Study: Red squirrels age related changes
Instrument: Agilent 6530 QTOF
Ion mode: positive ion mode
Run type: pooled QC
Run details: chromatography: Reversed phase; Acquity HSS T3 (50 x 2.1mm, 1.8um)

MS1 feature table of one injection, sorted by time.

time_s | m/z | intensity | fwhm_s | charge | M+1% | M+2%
1081 | 810.583 | 3.4e3 | 6 | 2 | 84 | -
1081 | 453.301 | 2.9e3 | 5 | 1 | 41 | -
1081 | 837.803 | 2.9e3 | 8 | 1 | 70 | 43
1082 | 529.314 | 1.4e4 | 6 | 1 | 35 | 8
1082 | 659.860 | 9.8e3 | 6 | - | - | -
1082 | 659.658 | 5.8e3 | 6 | 1 | 54 | -
1082 | 663.253 | 4.6e3 | 6 | - | - | -
1082 | 662.853 | 3.0e3 | 7 | - | - | -
1082 | 519.329 | 4.2e3 | 5 | 1 | 34 | -
1083 | 838.302 | 2.9e3 | 8 | 2 | 69 | -
1083 | 409.260 | 2.5e3 | 5 | - | - | -
1083 | 368.281 | 2.4e3 | 5 | - | - | -
1084 | 356.280 | 1.2e4 | 5 | 1 | 24 | -
1085 | 761.068 | 4.8e3 | 5 | 2 | 74 | -
1085 | 760.817 | 3.3e3 | 6 | 2 | 128 | -
1085 | 761.565 | 3.1e3 | 6 | - | - | -
1086 | 280.190 | 2.3e3 | 5 | - | - | -
1088 | 267.160 | 5.1e3 | 5 | - | - | -
1088 | 351.215 | 3.3e3 | 7 | - | - | -
1088 | 344.279 | 2.6e3 | 6 | 1 | 27 | -
1088 | 241.180 | 2.6e3 | 6 | - | - | -
1088 | 261.184 | 2.4e3 | 4 | - | - | -
1089 | 239.162 | 1.4e4 | 5 | 1 | 19 | -
1089 | 566.354 | 5.9e3 | 6 | 1 | 41 | -
1089 | 281.176 | 3.9e3 | 7 | - | - | -
1090 | 269.210 | 4.3e3 | 5 | 1 | 23 | -
1090 | 269.213 | 5.1e3 | 6 | 1 | 20 | -
1093 | 129.983 | 2.7e3 | 119 | - | - | -
1093 | 251.164 | 2.4e3 | 8 | - | - | -
1095 | 995.080 | 4.5e3 | 5 | 3 | 126 | -
1095 | 297.188 | 2.9e3 | 5 | 1 | 31 | -
1095 | 355.188 | 2.5e3 | 4 | - | - | -
1095 | 225.148 | 2.4e3 | 6 | - | - | -
1096 | 954.926 | 5.6e3 | 10 | - | - | -
1096 | 954.724 | 5.5e3 | 10 | 1 | 25 | -
1096 | 746.811 | 3.8e3 | 6 | 2 | 81 | -
1096 | 954.525 | 3.7e3 | 7 | 1 | 55 | -
1096 | 746.559 | 3.3e3 | 5 | 2 | 140 | -
1096 | 955.323 | 3.1e3 | 10 | - | - | -
1096 | 795.770 | 2.9e3 | 10 | 3 | 79 | -
1096 | 955.120 | 4.4e3 | 11 | - | - | -
1096 | 140.989 | 3.3e3 | 14 | - | - | -
1097 | 410.289 | 3.0e3 | 3 | 1 | 23 | -
1097 | 955.128 | 4.2e3 | 12 | - | - | -
1098 | 357.205 | 4.5e3 | 5 | - | - | -
1098 | 335.223 | 2.4e3 | 12 | - | - | -
1099 | 289.143 | 1.0e4 | 5 | 1 | 17 | -
1099 | 235.134 | 7.4e3 | 4 | 1 | 18 | -
1099 | 267.163 | 2.7e3 | 4 | - | - | -
1100 | 149.059 | 4.6e3 | 4 | - | - | -
1100 | 239.163 | 8.5e3 | 6 | 1 | 15 | -
1101 | 199.169 | 2.4e3 | 7 | - | - | -
1101 | 96.962 | 4.5e3 | 398 | - | - | -
1101 | 237.178 | 2.5e3 | 4 | - | - | -
1102 | 185.153 | 2.3e3 | 5 | - | - | -
1102 | 207.136 | 3.1e3 | 6 | - | - | -
1102 | 371.226 | 2.4e3 | 6 | 1 | 27 | -
1103 | 674.136 | 5.2e3 | 6 | 1 | 41 | 42
1103 | 371.221 | 2.8e3 | 4 | 1 | 23 | -
1104 | 684.166 | 1.0e4 | 4 | 1 | 40 | 15
1104 | 614.182 | 9.6e3 | 6 | 1 | 42 | -
1104 | 651.146 | 5.0e3 | 6 | 1 | 44 | 50
1104 | 382.295 | 3.1e3 | 5 | 1 | 31 | -
1104 | 349.203 | 3.0e3 | 4 | - | - | -
1105 | 314.215 | 3.4e3 | 5 | 1 | 33 | -
1105 | 140.994 | 3.2e3 | 26 | - | - | -
1105 | 815.587 | 3.0e3 | 7 | 2 | 51 | -
1106 | 183.139 | 5.4e3 | 5 | 1 | 12 | -
1106 | 128.988 | 7.9e3 | 395 | - | - | -
1107 | 309.205 | 4.4e3 | 6 | 1 | 19 | -
1109 | 263.164 | 2.5e3 | 12 | - | - | -
1110 | 461.255 | 3.7e3 | 4 | - | - | -
1111 | 273.113 | 3.3e3 | 4 | - | - | -
1111 | 140.989 | 2.7e3 | 4 | - | - | -
1112 | 237.151 | 6.3e3 | 5 | - | - | -
1112 | 555.252 | 5.7e3 | 9 | 1 | 37 | 26
1112 | 351.218 | 2.9e3 | 7 | - | - | -
1112 | 469.187 | 2.4e3 | 5 | 1 | 31 | -
1112 | 560.264 | 9.6e3 | 8 | 1 | 30 | 17
1113 | 462.269 | 1.3e4 | 8 | 1 | 33 | 11
1113 | 516.299 | 9.4e3 | 9 | 1 | 30 | -
1113 | 570.219 | 6.7e3 | 9 | 1 | 37 | -
1113 | 585.233 | 3.7e3 | 5 | - | - | -
1113 | 571.218 | 2.7e3 | 10 | - | - | -
1113 | 572.230 | 2.7e3 | 11 | - | - | -
1113 | 271.207 | 2.4e3 | 5 | - | - | -
1113 | 371.221 | 1.4e4 | 5 | 1 | 23 | 9
1113 | 357.205 | 8.9e3 | 5 | 1 | 23 | -
1113 | 533.326 | 7.2e3 | 9 | 1 | 38 | -
1113 | 285.103 | 6.3e3 | 4 | 1 | 19 | -
1113 | 569.214 | 5.8e3 | 9 | - | - | -
1113 | 335.222 | 4.7e3 | 6 | 1 | 26 | -
1114 | 331.228 | 1.2e4 | 5 | 1 | 25 | -
1114 | 317.211 | 2.9e3 | 6 | - | - | -
1114 | 254.084 | 2.9e3 | 6 | - | - | -
1114 | 295.113 | 3.0e3 | 5 | 1 | 26 | -
1115 | 401.199 | 4.1e3 | 5 | - | - | -
1115 | 771.412 | 2.8e3 | 4 | - | - | -
1115 | 716.420 | 1.4e4 | 4 | 1 | 51 | 17
1115 | 313.093 | 9.3e3 | 5 | 1 | 26 | -
